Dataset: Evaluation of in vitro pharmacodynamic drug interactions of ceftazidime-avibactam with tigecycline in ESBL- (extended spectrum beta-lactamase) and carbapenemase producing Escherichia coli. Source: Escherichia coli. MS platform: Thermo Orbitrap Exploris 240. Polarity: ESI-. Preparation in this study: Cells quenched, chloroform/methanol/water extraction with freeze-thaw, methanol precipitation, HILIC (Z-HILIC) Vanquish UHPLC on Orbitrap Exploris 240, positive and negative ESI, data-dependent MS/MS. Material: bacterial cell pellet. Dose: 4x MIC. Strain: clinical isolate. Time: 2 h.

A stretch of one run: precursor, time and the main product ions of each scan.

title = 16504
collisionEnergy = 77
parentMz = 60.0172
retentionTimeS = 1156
|m/z (Th)|RA|
|:-:|:-:|
|59.9854|1|
|60.0173|100|
$$$$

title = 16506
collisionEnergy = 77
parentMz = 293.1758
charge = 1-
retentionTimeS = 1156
|m/z (Th)|RA|
|:-:|:-:|
|71.0141|6|
|96.9599|9|
|192.1158|7|
|220.1469|50|
|221.1548|100|
|236.1056|51|
|293.1795|10|
$$$$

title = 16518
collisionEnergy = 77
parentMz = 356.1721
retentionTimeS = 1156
|m/z (Th)|RA|
|:-:|:-:|
|52.0625|83|
|61.5164|84|
|102.0496|81|
|102.1534|90|
|176.7778|85|
|199.2779|100|
$$$$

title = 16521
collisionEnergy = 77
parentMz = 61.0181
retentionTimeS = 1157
|m/z (Th)|RA|
|:-:|:-:|
|60.9931|2|
|61.0181|100|
$$$$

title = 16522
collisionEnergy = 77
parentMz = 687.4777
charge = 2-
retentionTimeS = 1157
|m/z (Th)|RA|
|:-:|:-:|
|152.9956|23|
|253.2175|73|
|254.2203|10|
|255.2329|100|
|255.2667|4|
|256.2374|8|
|281.2487|67|
|282.2524|7|
|391.2291|7|
|967.9348|5|
$$$$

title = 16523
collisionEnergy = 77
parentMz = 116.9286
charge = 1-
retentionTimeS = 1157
|m/z (Th)|RA|
|:-:|:-:|
|41.9985|1|
|99.9259|30|
|110.9680|1|
|116.9287|100|
$$$$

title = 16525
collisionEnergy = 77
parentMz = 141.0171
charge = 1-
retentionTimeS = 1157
|m/z (Th)|RA|
|:-:|:-:|
|59.0139|100|
$$$$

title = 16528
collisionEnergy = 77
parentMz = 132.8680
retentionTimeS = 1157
|m/z (Th)|RA|
|:-:|:-:|
|65.0149|9|
|96.1073|6|
|105.9753|5|
|106.0413|11|
|132.8678|100|
$$$$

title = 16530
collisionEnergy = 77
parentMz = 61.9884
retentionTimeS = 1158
|m/z (Th)|RA|
|:-:|:-:|
|45.9935|7|
|61.9885|100|
$$$$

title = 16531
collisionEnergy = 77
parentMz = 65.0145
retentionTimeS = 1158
|m/z (Th)|RA|
|:-:|:-:|
|44.6281|1|
|65.0146|100|
$$$$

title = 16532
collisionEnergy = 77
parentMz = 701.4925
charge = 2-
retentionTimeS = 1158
|m/z (Th)|RA|
|:-:|:-:|
|152.9964|18|
|253.2178|27|
|254.2195|8|
|255.2327|80|
|256.2368|16|
|267.2327|5|
|281.2487|100|
|282.2535|19|
|283.2570|5|
|391.2276|8|
$$$$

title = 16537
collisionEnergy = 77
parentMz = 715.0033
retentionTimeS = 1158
|m/z (Th)|RA|
|:-:|:-:|
|78.9591|28|
|152.9961|12|
|253.2174|48|
|254.2210|5|
|255.2327|21|
|267.2325|5|
|281.2487|100|
|282.2509|15|
$$$$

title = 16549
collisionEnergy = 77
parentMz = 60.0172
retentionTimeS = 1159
|m/z (Th)|RA|
|:-:|:-:|
|59.9855|1|
|60.0173|100|
$$$$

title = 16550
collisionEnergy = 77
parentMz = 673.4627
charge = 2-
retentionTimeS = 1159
|m/z (Th)|RA|
|:-:|:-:|
|152.9952|22|
|176.4595|10|
|181.6465|8|
|253.2165|100|
|254.2225|10|
|255.2328|84|
|281.2507|12|
|350.8906|10|
|403.7177|9|
$$$$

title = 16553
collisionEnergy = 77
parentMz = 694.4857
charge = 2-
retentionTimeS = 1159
|m/z (Th)|RA|
|:-:|:-:|
|152.9961|34|
|253.2183|28|
|255.2328|100|
|267.2330|43|
|281.2484|58|
|295.2625|12|
|702.5101|10|
$$$$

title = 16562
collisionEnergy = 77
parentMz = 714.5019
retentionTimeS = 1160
|m/z (Th)|RA|
|:-:|:-:|
|78.9590|24|
|152.9964|11|
|253.2176|67|
|255.2337|16|
|267.2324|6|
|281.2487|100|
|282.2525|11|
$$$$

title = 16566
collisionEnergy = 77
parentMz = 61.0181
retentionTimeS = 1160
|m/z (Th)|RA|
|:-:|:-:|
|60.9931|2|
|61.0182|100|
$$$$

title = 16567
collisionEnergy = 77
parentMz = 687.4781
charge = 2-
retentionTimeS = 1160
|m/z (Th)|RA|
|:-:|:-:|
|152.9962|30|
|253.2172|67|
|254.2217|11|
|255.2330|100|
|255.2666|4|
|256.2363|11|
|281.2486|56|
|282.2526|7|
|391.2274|5|
|905.2462|4|
$$$$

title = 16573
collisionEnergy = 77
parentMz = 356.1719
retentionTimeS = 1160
|m/z (Th)|RA|
|:-:|:-:|
|53.1791|88|
|53.6226|93|
|61.9883|100|
|63.6605|76|
|65.4642|70|
|86.3980|71|
|147.7774|83|
|176.1626|78|
|193.5113|72|
$$$$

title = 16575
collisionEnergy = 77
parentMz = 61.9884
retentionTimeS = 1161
|m/z (Th)|RA|
|:-:|:-:|
|45.9935|7|
|61.9885|100|
$$$$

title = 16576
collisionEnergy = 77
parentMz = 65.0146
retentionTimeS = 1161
|m/z (Th)|RA|
|:-:|:-:|
|42.7131|1|
|65.0146|100|
$$$$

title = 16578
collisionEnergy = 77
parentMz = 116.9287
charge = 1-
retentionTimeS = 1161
|m/z (Th)|RA|
|:-:|:-:|
|90.0099|4|
|99.9259|35|
|116.9286|100|
$$$$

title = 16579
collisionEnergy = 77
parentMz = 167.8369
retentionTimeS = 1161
|m/z (Th)|RA|
|:-:|:-:|
|53.5226|6|
|62.5219|6|
|69.0301|5|
|132.8681|100|
|135.2497|5|
|140.2381|5|
|146.6661|5|
|167.8367|12|
$$$$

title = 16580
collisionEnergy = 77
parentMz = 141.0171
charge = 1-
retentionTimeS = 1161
|m/z (Th)|RA|
|:-:|:-:|
|59.0139|100|
$$$$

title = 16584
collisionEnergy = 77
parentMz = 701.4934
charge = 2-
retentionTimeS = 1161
|m/z (Th)|RA|
|:-:|:-:|
|152.9959|22|
|253.2173|20|
|254.2210|10|
|255.2330|75|
|256.2363|8|
|267.2331|4|
|281.2486|100|
|282.2520|16|
|283.2618|5|
|391.2279|7|
$$$$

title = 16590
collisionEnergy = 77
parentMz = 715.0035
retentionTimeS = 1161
|m/z (Th)|RA|
|:-:|:-:|
|78.9592|22|
|152.9957|10|
|253.2175|43|
|254.2204|6|
|255.2327|20|
|267.2308|5|
|281.2485|100|
|282.2504|17|
$$$$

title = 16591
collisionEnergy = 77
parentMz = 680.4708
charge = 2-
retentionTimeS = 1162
|m/z (Th)|RA|
|:-:|:-:|
|152.9961|45|
|158.5574|28|
|253.2187|85|
|255.2332|100|
|267.2336|50|
|387.3477|29|
|731.5320|29|
|736.9045|31|
$$$$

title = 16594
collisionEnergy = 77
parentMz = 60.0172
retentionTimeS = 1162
|m/z (Th)|RA|
|:-:|:-:|
|59.0139|1|
|59.9855|1|
|60.0173|100|
$$$$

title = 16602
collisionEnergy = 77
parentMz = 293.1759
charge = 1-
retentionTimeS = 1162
|m/z (Th)|RA|
|:-:|:-:|
|71.0140|5|
|96.9602|6|
|192.1155|6|
|220.1469|46|
|221.1549|100|
|236.1055|67|
|293.1784|9|
$$$$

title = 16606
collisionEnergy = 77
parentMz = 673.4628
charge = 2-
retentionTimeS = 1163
|m/z (Th)|RA|
|:-:|:-:|
|152.9962|21|
|158.4289|7|
|227.2021|15|
|253.2175|100|
|255.2330|87|
|281.2497|24|
|352.4412|7|
|525.7142|8|
|850.0893|8|
|1129.3961|8|
$$$$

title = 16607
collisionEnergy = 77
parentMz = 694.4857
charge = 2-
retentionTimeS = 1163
|m/z (Th)|RA|
|:-:|:-:|
|152.9962|34|
|241.2169|11|
|253.2178|40|
|255.2329|100|
|267.2326|50|
|281.2485|74|
|282.2520|16|
|295.2671|15|
|301.1822|11|
|325.9736|12|
|350.4232|12|
|394.4476|10|
|591.8287|13|
|802.2577|12|
$$$$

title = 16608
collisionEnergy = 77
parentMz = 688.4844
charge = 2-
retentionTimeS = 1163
|m/z (Th)|RA|
|:-:|:-:|
|152.9972|7|
|253.2173|100|
|254.2212|5|
|255.2329|55|
|256.2370|10|
|281.2482|16|
|282.2519|5|
$$$$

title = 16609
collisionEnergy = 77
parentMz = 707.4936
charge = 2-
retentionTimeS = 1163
|m/z (Th)|RA|
|:-:|:-:|
|220.0002|21|
|253.2164|45|
|255.2323|46|
|267.2331|37|
|281.2480|100|
|429.4721|18|
|854.8640|22|
$$$$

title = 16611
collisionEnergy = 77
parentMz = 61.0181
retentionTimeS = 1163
|m/z (Th)|RA|
|:-:|:-:|
|60.9931|2|
|61.0182|100|
$$$$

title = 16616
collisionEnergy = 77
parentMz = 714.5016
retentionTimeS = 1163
|m/z (Th)|RA|
|:-:|:-:|
|78.9592|24|
|152.9959|11|
|253.2172|62|
|255.2324|17|
|281.2487|100|
|282.2513|8|
$$$$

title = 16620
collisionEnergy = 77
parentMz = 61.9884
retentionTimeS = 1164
|m/z (Th)|RA|
|:-:|:-:|
|45.9935|7|
|61.9885|100|
$$$$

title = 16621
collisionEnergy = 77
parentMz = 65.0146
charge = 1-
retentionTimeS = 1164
|m/z (Th)|RA|
|:-:|:-:|
|54.0224|1|
|65.0146|100|
$$$$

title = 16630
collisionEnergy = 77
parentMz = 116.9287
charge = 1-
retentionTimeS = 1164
|m/z (Th)|RA|
|:-:|:-:|
|61.9701|2|
|90.0099|5|
|99.9260|36|
|116.9287|100|
$$$$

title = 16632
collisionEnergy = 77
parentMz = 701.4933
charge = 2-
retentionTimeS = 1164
|m/z (Th)|RA|
|:-:|:-:|
|152.9961|22|
|253.2174|26|
|254.2205|9|
|255.2330|69|
|256.2364|11|
|267.2341|7|
|281.2483|100|
|282.2533|24|
$$$$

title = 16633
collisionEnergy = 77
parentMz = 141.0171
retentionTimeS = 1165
|m/z (Th)|RA|
|:-:|:-:|
|59.0139|100|
$$$$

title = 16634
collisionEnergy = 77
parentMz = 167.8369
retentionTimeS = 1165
|m/z (Th)|RA|
|:-:|:-:|
|54.0583|4|
|67.9649|5|
|132.8682|100|
|167.8368|10|
$$$$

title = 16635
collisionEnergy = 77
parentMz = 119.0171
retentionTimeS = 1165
|m/z (Th)|RA|
|:-:|:-:|
|59.9673|9|
|60.9752|13|
|76.9702|64|
|101.0064|8|
|119.0171|100|
$$$$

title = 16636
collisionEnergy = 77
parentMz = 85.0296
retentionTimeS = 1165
|m/z (Th)|RA|
|:-:|:-:|
|40.5302|19|
|85.0298|100|
$$$$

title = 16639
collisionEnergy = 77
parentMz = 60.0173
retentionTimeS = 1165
|m/z (Th)|RA|
|:-:|:-:|
|59.9855|1|
|60.0173|100|
$$$$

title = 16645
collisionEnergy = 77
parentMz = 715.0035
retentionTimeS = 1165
|m/z (Th)|RA|
|:-:|:-:|
|78.9591|29|
|152.9966|14|
|253.2170|46|
|254.2205|5|
|255.2331|24|
|281.2486|100|
|282.2512|16|
$$$$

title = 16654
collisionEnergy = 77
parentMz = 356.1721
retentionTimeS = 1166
|m/z (Th)|RA|
|:-:|:-:|
|52.0169|69|
|59.0142|85|
|61.8996|67|
|61.9884|100|
|77.9180|71|
|90.0119|70|
|103.1320|77|
|265.7286|80|
|336.6890|85|
$$$$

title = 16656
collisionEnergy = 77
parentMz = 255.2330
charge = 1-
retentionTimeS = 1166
|m/z (Th)|RA|
|:-:|:-:|
|255.2331|100|
$$$$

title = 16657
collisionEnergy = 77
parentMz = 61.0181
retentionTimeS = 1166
|m/z (Th)|RA|
|:-:|:-:|
|60.9931|2|
|61.0181|100|
$$$$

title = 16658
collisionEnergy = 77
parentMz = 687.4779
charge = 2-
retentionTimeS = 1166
|m/z (Th)|RA|
|:-:|:-:|
|152.9962|16|
|241.2154|4|
|253.2174|80|
|254.2204|14|
|255.2330|100|
|256.2361|8|
|281.2483|61|
|282.2521|9|
|391.2272|7|
|408.7915|4|
|1298.8994|5|
|1349.5745|5|
$$$$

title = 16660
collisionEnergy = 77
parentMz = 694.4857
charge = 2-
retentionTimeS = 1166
|m/z (Th)|RA|
|:-:|:-:|
|152.9960|24|
|253.2177|34|
|255.2327|100|
|256.2370|11|
|267.2335|44|
|281.2480|77|
|398.6048|10|
$$$$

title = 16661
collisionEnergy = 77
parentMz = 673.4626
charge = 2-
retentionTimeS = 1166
|m/z (Th)|RA|
|:-:|:-:|
|152.9960|18|
|227.2026|16|
|253.2170|100|
|255.2332|82|
|256.2396|9|
|256.2795|9|
|281.2478|15|
|510.3144|9|
|640.7669|9|
$$$$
